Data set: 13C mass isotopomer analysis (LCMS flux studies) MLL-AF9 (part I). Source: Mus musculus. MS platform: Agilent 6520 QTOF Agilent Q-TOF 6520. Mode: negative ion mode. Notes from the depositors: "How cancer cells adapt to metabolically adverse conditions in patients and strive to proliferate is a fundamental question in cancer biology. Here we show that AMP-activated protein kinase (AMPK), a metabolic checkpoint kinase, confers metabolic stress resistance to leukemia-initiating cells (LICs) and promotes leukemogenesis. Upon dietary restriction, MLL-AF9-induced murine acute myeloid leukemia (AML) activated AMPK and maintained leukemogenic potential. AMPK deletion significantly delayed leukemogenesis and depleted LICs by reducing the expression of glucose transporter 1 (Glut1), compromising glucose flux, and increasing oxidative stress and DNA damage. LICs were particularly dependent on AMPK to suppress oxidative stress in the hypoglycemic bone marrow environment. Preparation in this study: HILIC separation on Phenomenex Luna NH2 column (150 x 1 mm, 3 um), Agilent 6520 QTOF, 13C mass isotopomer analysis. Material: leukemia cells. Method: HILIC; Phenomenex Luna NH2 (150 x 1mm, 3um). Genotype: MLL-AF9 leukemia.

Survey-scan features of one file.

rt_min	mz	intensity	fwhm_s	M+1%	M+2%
7.76	216.124	1.3e3	22	-	-
7.78	849.650	3.4e3	50	-	-
7.78	620.444	1.3e3	14	-	-
7.80	768.542	1.5e3	38	-	-
7.80	719.462	1.4e3	47	-	-
7.80	700.502	1.2e3	57	-	-
7.81	742.533	1.3e3	13	-	-
7.83	271.099	2.0e3	24	-	-
7.83	824.628	1.3e3	10	-	-
7.85	320.123	3.1e3	15	-	-
7.85	727.528	2.3e3	54	-	-
7.85	756.524	1.7e3	30	-	-
7.86	631.506	3.6e3	61	-	-
7.86	662.536	2.7e3	72	-	-
7.86	388.130	1.7e3	34	-	-
7.86	737.531	1.6e3	67	-	-
7.86	261.131	1.4e3	12	-	-
7.86	724.506	1.2e3	83	-	-
7.88	850.624	1.9e3	10	-	-
7.88	729.545	1.3e3	33	-	-
7.91	912.568	2.2e3	73	-	-
7.93	808.522	3.4e3	43	-	-
7.93	320.124	3.2e3	13	-	-
7.93	830.574	3.1e3	69	-	-
7.93	331.099	1.9e3	46	-	-
7.95	261.056	2.4e3	81	-	-
7.95	824.634	1.6e3	10	-	-
7.96	723.509	2.0e3	62	-	-
7.96	251.103	2.0e3	23	-	-
7.98	119.037	2.7e3	17	-	-
7.98	515.274	1.4e3	8	-	-
8.00	391.287	1.5e3	6	-	-
8.01	465.144	2.8e3	9	-	-
8.01	395.273	2.2e3	130	-	-
8.01	767.551	1.8e3	95	-	-
8.01	233.923	1.7e3	33	-	-
8.03	154.946	2.4e3	39	-	-
8.03	718.458	2.4e3	46	-	-
8.03	632.509	1.6e3	68	-	-
8.03	703.526	1.4e3	41	-	-
8.03	646.455	1.3e3	87	-	-
8.05	821.555	4.7e3	109	-	-
8.05	198.953	3.2e3	28	-	-
8.05	261.055	2.4e3	34	-	-
8.05	831.576	1.4e3	43	-	-
8.05	234.922	1.3e3	37	-	-
8.06	633.494	3.6e3	82	-	-
8.06	766.539	2.7e3	91	-	-
8.06	329.093	2.5e3	36	-	-
8.06	276.931	1.7e3	23	-	-
8.06	388.134	1.5e3	12	-	-
8.06	260.919	1.2e3	19	-	-
8.06	263.053	1.2e3	16	-	-
8.08	822.621	3.2e3	21	-	-
8.08	829.580	2.8e3	78	-	-
8.08	699.496	2.0e3	90	-	-
8.08	388.128	1.6e3	24	-	-
8.10	619.434	3.5e3	86	-	-
8.10	286.911	3.2e3	34	-	-
8.10	336.897	2.3e3	26	-	-
8.10	878.602	1.9e3	77	65	-
8.10	796.533	1.7e3	21	-	-
8.10	801.564	1.6e3	88	-	-
8.10	288.908	1.5e3	36	-	-
8.10	215.031	1.3e3	27	-	-
8.10	853.577	1.2e3	13	-	-
8.11	312.907	4.1e3	30	34	49
8.11	849.554	3.5e3	12	-	-
8.11	821.632	2.7e3	28	-	-
8.11	683.581	2.1e3	25	-	-
8.11	330.083	1.8e3	9	-	-
8.11	259.918	1.6e3	38	-	-
8.11	394.279	1.4e3	61	-	-
8.11	197.956	1.3e3	15	-	-
8.11	663.531	1.2e3	41	-	-
8.13	330.916	3.0e3	9	-	-
8.13	820.543	2.3e3	8	-	-
8.13	332.915	1.6e3	25	-	-
8.13	683.578	1.6e3	13	-	-
8.13	680.562	1.3e3	36	-	-
8.15	675.485	4.2e3	86	-	-
8.15	765.547	4.2e3	116	-	-
8.15	330.920	2.7e3	15	-	-
8.15	210.931	2.5e3	39	-	-
8.15	257.924	2.5e3	32	-	-
8.15	620.445	1.4e3	41	-	-
8.16	820.623	3.1e3	24	-	-
8.16	678.543	1.5e3	6	-	-
8.16	816.556	1.4e3	6	-	-
8.16	311.166	1.3e3	51	-	-
8.18	677.479	3.3e3	10	-	-
8.18	674.484	3.0e3	86	-	-
8.18	645.451	2.8e3	83	41	-
8.18	248.043	1.8e3	49	-	-
8.18	807.558	1.6e3	33	-	-
8.18	423.094	1.4e3	13	-	-
8.18	817.583	1.2e3	15	-	-
8.20	634.497	2.3e3	29	-	-
8.20	702.527	1.9e3	24	-	-
8.20	824.639	1.7e3	11	-	-
8.20	734.514	1.5e3	18	-	-
8.21	778.914	1.2e3	38	-	-
8.23	465.152	2.9e3	34	-	-
8.23	668.600	2.0e3	35	43	-
8.23	671.466	1.7e3	46	-	-
8.25	345.089	3.3e3	90	-	-
8.25	302.034	2.5e3	16	-	-
8.25	873.575	2.0e3	61	-	-
8.25	864.595	1.4e3	23	-	-
8.25	761.519	1.3e3	26	-	-
8.26	852.606	2.0e3	75	-	-
8.26	734.503	1.9e3	12	-	-
8.26	143.108	1.7e3	13	-	-
8.28	272.980	2.8e3	23	-	-
8.28	853.593	1.4e3	15	-	-
8.28	226.968	1.3e3	19	-	-
8.28	523.106	1.2e3	13	-	-
8.30	442.222	2.8e3	13	-	-
8.30	782.530	2.5e3	5	-	-
8.30	582.150	1.4e3	26	-	-
8.30	276.051	1.2e3	12	-	-
8.31	74.025	2.7e3	23	-	-
8.31	278.113	2.3e3	20	-	-
8.31	850.624	2.1e3	10	-	-
8.31	271.978	1.9e3	19	-	-
8.31	635.522	1.7e3	13	-	-
8.31	129.091	1.2e3	43	-	-
8.31	636.524	1.2e3	13	-	-
8.33	225.024	2.9e3	14	-	-
8.33	503.166	1.7e3	20	-	-
8.33	816.457	1.5e3	24	-	-
8.33	150.995	1.4e3	11	-	-
8.33	117.026	1.2e3	19	-	-
8.35	217.114	2.8e3	14	-	-
8.35	808.536	2.1e3	19	-	-
8.35	960.571	2.0e3	20	84	-
8.35	288.983	1.6e3	24	-	-
8.35	202.107	1.5e3	22	-	-
8.36	148.990	3.9e3	16	-	-
8.36	217.067	3.2e3	14	-	-
8.36	634.515	3.2e3	22	-	-
8.36	311.087	2.1e3	20	-	-
8.36	227.199	1.2e3	58	-	-
8.38	309.081	4.6e3	21	30	-
8.38	581.146	2.4e3	20	-	-
8.38	222.087	1.7e3	21	-	-
8.40	985.583	2.2e3	19	62	-
8.40	302.998	1.4e3	13	-	-
8.40	280.980	1.4e3	21	-	-
8.40	455.318	1.3e3	23	-	-
8.41	115.021	4.2e3	16	-	-
8.41	222.014	4.0e3	15	-	-
8.41	215.070	3.6e3	16	-	-
8.41	959.568	3.3e3	19	-	-
8.41	782.545	2.3e3	13	-	-
8.41	583.152	1.4e3	20	-	-
8.41	89.024	1.3e3	19	-	-
8.41	969.588	1.2e3	18	47	-
8.41	466.155	1.2e3	11	-	-
8.43	677.465	2.3e3	22	-	-
8.43	269.977	1.7e3	23	-	-
8.43	599.239	1.6e3	8	-	-
8.43	308.084	1.4e3	10	-	-
8.45	677.493	1.8e3	13	-	-
8.45	401.052	1.4e3	12	-	-
8.45	864.615	1.3e3	21	-	-
8.45	242.080	1.2e3	15	-	-
8.46	683.585	1.9e3	61	-	-
8.46	824.633	1.9e3	36	-	-
8.46	137.034	1.7e3	17	-	-
8.46	192.996	1.6e3	18	-	-
8.46	387.073	1.3e3	20	-	-
8.46	225.082	1.2e3	18	-	-
8.48	119.037	4.0e3	54	-	-
8.48	271.099	2.3e3	141	-	-
8.48	768.530	1.7e3	31	-	-
8.48	388.124	1.5e3	12	-	-
8.48	445.223	1.5e3	11	-	-
8.50	600.498	1.7e3	108	-	-
8.50	727.524	1.2e3	13	-	-
8.51	822.631	2.9e3	27	-	-
8.51	208.933	1.8e3	30	-	-
8.53	820.636	3.4e3	21	-	-
8.53	628.542	1.4e3	66	44	36
8.53	796.522	1.4e3	40	-	-
8.53	650.465	1.4e3	38	-	-
8.53	271.152	1.3e3	31	-	-
8.53	389.119	1.3e3	22	-	-
8.53	577.491	1.3e3	57	45	-
8.55	331.102	2.1e3	16	-	-
8.55	389.112	1.6e3	7	-	-
8.55	466.142	1.3e3	9	-	-
8.56	849.625	3.5e3	13	61	-
8.56	808.547	1.6e3	11	-	-
8.56	254.964	1.2e3	8	-	-
8.58	261.057	2.7e3	18	-	-
8.58	502.100	2.3e3	80	-	-
8.58	181.048	2.1e3	14	-	-
8.58	444.239	1.8e3	43	-	-
8.60	399.052	3.3e3	146	-	-
8.60	838.485	2.7e3	17	-	-
8.60	598.498	2.3e3	79	-	-
8.60	605.292	2.3e3	20	-	-
8.60	391.286	2.0e3	56	-	-
8.60	696.177	1.5e3	212	-	-
8.60	193.050	1.2e3	30	-	-
8.61	465.143	3.4e3	32	-	-
8.61	782.555	2.2e3	73	37	-
8.61	330.917	1.2e3	10	-	-
8.63	443.234	2.7e3	42	-	-
8.63	713.186	2.0e3	122	-	-
8.63	872.680	1.2e3	19	51	-
8.65	171.040	4.2e3	17	-	-
8.65	697.174	1.7e3	99	-	-
8.66	829.603	1.9e3	21	-	-
8.66	516.153	1.4e3	51	-	-
8.66	311.164	1.2e3	25	-	-
8.68	687.610	1.9e3	82	-	-
8.68	289.059	1.9e3	70	-	-
8.68	218.988	1.5e3	9	-	-
8.68	263.051	1.3e3	17	-	-
8.70	326.034	2.8e3	167	-	-
8.71	580.074	1.3e3	7	-	-
8.73	754.545	3.0e3	29	-	-
8.73	445.226	1.8e3	45	-	-
8.75	728.550	3.1e3	154	-	-
8.75	331.103	1.4e3	12	-	-
8.76	689.497	1.6e3	58	-	-
8.76	328.032	1.4e3	43	-	-
8.78	629.277	2.4e3	25	-	-
8.78	271.155	1.7e3	22	-	-
8.78	339.034	1.6e3	40	-	-
8.80	510.317	2.9e3	15	-	-
8.80	272.130	1.2e3	13	-	-
8.81	437.265	1.7e3	14	-	-
8.81	171.137	1.6e3	140	-	-
8.81	808.573	1.4e3	44	-	-
8.81	218.990	1.4e3	18	-	-
8.81	755.547	1.3e3	30	-	-
8.83	688.493	3.3e3	122	-	-
8.83	445.219	1.6e3	10	-	-
8.85	129.040	1.9e3	21	-	-
8.85	517.149	1.7e3	118	-	-
8.86	365.052	2.0e3	24	-	-
8.86	729.557	1.7e3	65	-	-
8.86	189.039	1.4e3	22	-	-
8.86	276.049	1.3e3	29	-	-
8.88	773.529	1.6e3	29	-	-
8.88	689.496	1.6e3	19	-	-
8.90	254.962	1.7e3	19	-	-
8.90	400.127	1.6e3	18	-	-
8.90	823.616	1.4e3	5	-	-
8.91	365.135	3.0e3	27	-	-
8.91	676.459	1.4e3	7	-	-
8.93	160.061	2.5e3	20	-	-
8.93	329.089	2.1e3	49	-	-
8.95	172.096	3.4e3	18	-	-
8.96	522.282	2.3e3	14	33	-
8.96	331.098	1.6e3	10	-	-
8.98	839.423	3.3e3	7	-	-
8.98	862.587	2.4e3	13	-	-
8.98	680.571	1.8e3	104	-	-
8.98	271.152	1.3e3	8	-	-
8.98	401.111	1.3e3	15	-	-
9.00	203.102	3.3e3	24	-	-
9.00	283.263	3.1e3	121	-	-
9.00	807.565	2.2e3	103	-	-
9.01	199.071	1.9e3	24	-	-
9.01	271.156	1.4e3	9	-	-
9.01	466.146	1.4e3	12	-	-
9.01	157.025	1.2e3	21	-	-
9.03	443.233	2.4e3	35	-	-
9.03	215.035	1.3e3	5	-	-
9.03	343.160	1.2e3	14	-	-
9.05	364.149	2.5e3	25	-	-
9.05	914.586	1.9e3	91	44	-
9.05	829.286	1.5e3	61	-	-
9.05	523.112	1.4e3	76	-	-
9.06	520.266	1.7e3	13	40	-
9.06	389.122	1.5e3	18	-	-
9.06	288.067	1.5e3	58	-	-
9.08	849.643	3.6e3	98	-	-
9.10	711.319	4.8e3	26	42	-
9.10	821.632	2.4e3	110	-	-
9.10	850.630	1.6e3	7	-	-
9.10	516.153	1.4e3	55	-	-
9.11	701.509	2.5e3	94	47	-
9.11	829.613	1.9e3	59	-	-
9.11	729.560	1.5e3	49	-	-
9.11	304.064	1.4e3	34	-	-
9.13	619.433	3.5e3	106	-	-
9.13	913.580	3.4e3	76	-	-
9.13	821.624	2.3e3	10	-	-
9.13	871.691	1.9e3	9	71	-
9.13	144.869	1.6e3	10	-	-
9.13	657.557	1.6e3	23	-	-
9.13	830.598	1.4e3	45	-	-
9.13	863.596	1.4e3	21	-	-
9.13	400.120	1.2e3	14	-	-
9.15	675.491	3.4e3	98	-	-
9.15	130.047	2.1e3	8	-	-
9.15	773.520	1.9e3	57	-	-
9.15	676.481	1.7e3	13	-	-
9.16	660.544	3.2e3	38	-	-
9.16	496.267	2.8e3	14	39	-
9.16	321.080	2.2e3	26	-	-
9.16	850.645	1.9e3	74	-	-
9.16	824.638	1.7e3	54	51	-
9.16	323.078	1.4e3	25	-	-
9.18	661.533	3.1e3	57	53	-
9.18	633.491	2.8e3	29	-	-
9.18	401.050	1.9e3	57	-	-
9.18	254.079	1.8e3	19	-	-
9.18	215.032	1.4e3	10	-	-
9.18	646.453	1.3e3	34	-	-
9.18	251.104	1.3e3	11	-	-
9.20	806.563	4.8e3	135	-	-
9.20	648.468	4.5e3	98	55	-
9.20	744.543	4.3e3	117	51	-
9.20	291.099	1.4e3	12	-	-
9.20	768.539	1.4e3	10	-	-
9.21	823.630	1.8e3	58	-	-
9.21	580.076	1.7e3	17	-	-
9.21	134.060	1.4e3	13	-	-
9.21	206.048	1.3e3	26	-	-
9.21	159.077	1.2e3	19	-	-
9.23	645.450	2.8e3	100	-	-
9.23	689.501	1.3e3	18	-	-
9.23	634.487	1.3e3	16	-	-
9.23	702.520	1.2e3	40	-	-
9.25	674.484	2.9e3	34	-	-
9.25	414.196	1.7e3	26	-	-
9.25	599.230	1.7e3	53	-	-
9.25	202.106	1.6e3	23	-	-
9.25	620.441	1.4e3	28	-	-
9.25	251.101	1.4e3	27	-	-
9.25	671.465	1.4e3	32	-	-
9.25	634.494	1.2e3	81	-	-
9.26	822.631	2.9e3	63	-	-
9.26	400.053	2.4e3	20	-	-
9.26	820.635	2.3e3	87	-	-
9.26	631.507	2.1e3	32	-	-
9.28	178.050	2.9e3	22	-	-
9.28	224.058	1.5e3	18	-	-
9.28	311.167	1.5e3	65	-	-
9.30	871.684	2.0e3	89	-	-
9.30	676.484	1.6e3	13	-	-
9.30	276.929	1.3e3	27	-	-
9.30	291.096	1.2e3	10	-	-
9.31	515.277	1.6e3	91	-	-
9.31	152.995	1.6e3	23	-	-
9.35	502.100	2.4e3	90	-	-
9.35	874.373	1.9e3	29	-	-
9.35	545.203	1.6e3	22	-	-
9.35	316.065	1.3e3	8	-	-
9.35	824.625	1.3e3	17	-	-
9.35	332.086	1.3e3	33	-	-
9.36	230.114	1.9e3	23	-	-
9.38	415.185	1.3e3	13	-	-
9.41	509.224	3.0e3	20	-	-
9.41	263.054	1.3e3	25	-	-
9.41	217.080	1.2e3	13	-	-
9.45	401.048	1.9e3	31	-	-
9.45	742.530	1.6e3	139	-	-
9.45	788.548	1.4e3	68	-	-
9.48	868.406	3.5e3	29	47	15
9.48	772.517	3.4e3	72	-	-
9.48	229.082	2.1e3	23	-	-
9.50	389.120	1.6e3	28	-	-
9.50	293.175	1.2e3	35	-	-
9.50	191.003	1.2e3	22	-	-
9.51	95.025	3.1e3	20	-	-
9.51	189.005	3.1e3	22	-	-
9.53	391.286	2.1e3	200	-	-
9.53	872.686	1.4e3	72	-	-
9.53	115.030	1.3e3	15	-	-
9.55	70.030	3.2e3	18	-	-
9.55	164.037	3.0e3	24	-	-
9.55	571.496	1.6e3	79	-	-
9.56	133.050	1.9e3	25	-	-
9.56	289.059	1.6e3	16	-	-
9.56	176.052	1.4e3	9	-	-
9.58	276.047	1.8e3	18	-	-
9.60	465.144	3.7e3	57	-	-
9.60	443.234	2.4e3	21	-	-
9.60	189.088	1.5e3	8	-	-
9.60	304.062	1.5e3	7	-	-
9.60	657.563	1.2e3	25	-	-
9.63	193.041	1.9e3	14	-	-
9.63	504.097	1.3e3	59	-	-
9.65	261.055	3.2e3	155	-	-
9.65	423.092	2.2e3	75	-	-
9.65	389.117	1.7e3	11	-	-
9.65	116.035	1.3e3	24	-	-
9.66	274.051	4.0e3	134	-	-
9.66	271.155	1.7e3	55	-	-
9.66	194.035	1.7e3	17	-	-
9.66	189.085	1.7e3	31	-	-
9.66	523.116	1.4e3	49	-	-
9.68	716.515	2.0e3	44	-	-
